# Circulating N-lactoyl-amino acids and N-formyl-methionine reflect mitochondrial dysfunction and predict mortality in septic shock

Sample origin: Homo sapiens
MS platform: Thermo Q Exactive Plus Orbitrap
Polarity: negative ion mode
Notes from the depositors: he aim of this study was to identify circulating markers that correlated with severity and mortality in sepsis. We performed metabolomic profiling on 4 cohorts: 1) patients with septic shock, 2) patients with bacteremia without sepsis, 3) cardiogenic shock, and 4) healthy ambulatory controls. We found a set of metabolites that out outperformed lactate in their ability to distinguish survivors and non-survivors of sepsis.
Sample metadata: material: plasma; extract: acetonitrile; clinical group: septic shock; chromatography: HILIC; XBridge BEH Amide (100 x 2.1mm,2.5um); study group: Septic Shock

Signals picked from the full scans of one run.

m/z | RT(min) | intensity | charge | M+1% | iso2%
196.984 | 6.26 | 9.1e4 | - | - | -
281.108 | 6.28 | 8.1e5 | - | - | -
100.986 | 6.28 | 6.6e5 | - | - | -
286.974 | 6.28 | 4.6e5 | - | - | -
76.970 | 6.28 | 2.3e5 | - | - | -
91.030 | 6.28 | 1.8e5 | - | - | -
158.989 | 6.28 | 1.8e5 | - | - | -
434.949 | 6.28 | 1.3e5 | - | - | -
327.069 | 6.28 | 1.2e5 | - | - | -
162.049 | 6.28 | 1.1e5 | - | - | -
344.959 | 6.28 | 8.1e4 | - | - | -
581.044 | 6.30 | 8.2e5 | 1 | 24 | 14
85.005 | 6.30 | 7.8e5 | - | - | -
131.046 | 6.30 | 5.4e5 | - | - | -
204.971 | 6.30 | 5.2e5 | - | - | -
193.036 | 6.30 | 5.1e5 | - | - | -
107.046 | 6.30 | 4.7e5 | - | - | -
117.019 | 6.30 | 3.7e5 | - | - | -
155.046 | 6.30 | 3.5e5 | - | - | -
118.051 | 6.30 | 3.5e5 | - | - | -
104.036 | 6.30 | 3.1e5 | - | - | -
105.019 | 6.30 | 3.1e5 | - | - | -
164.978 | 6.30 | 3.1e5 | - | - | -
663.048 | 6.30 | 3.0e5 | - | - | -
313.064 | 6.30 | 2.3e5 | - | - | -
72.993 | 6.30 | 2.1e5 | - | - | -
192.023 | 6.30 | 1.9e5 | - | - | -
261.059 | 6.30 | 1.7e5 | - | - | -
125.025 | 6.30 | 1.7e5 | - | - | -
174.089 | 6.30 | 1.5e5 | - | - | -
83.014 | 6.30 | 1.5e5 | - | - | -
80.012 | 6.30 | 1.4e5 | - | - | -
621.037 | 6.30 | 1.3e5 | - | - | -
687.008 | 6.30 | 1.3e5 | - | - | -
161.009 | 6.30 | 1.3e5 | - | - | -
131.083 | 6.30 | 1.2e5 | - | - | -
357.030 | 6.30 | 1.1e5 | - | - | -
176.044 | 6.30 | 1.1e5 | - | - | -
93.046 | 6.30 | 8.9e4 | - | - | -
348.999 | 6.30 | 8.6e4 | - | - | -
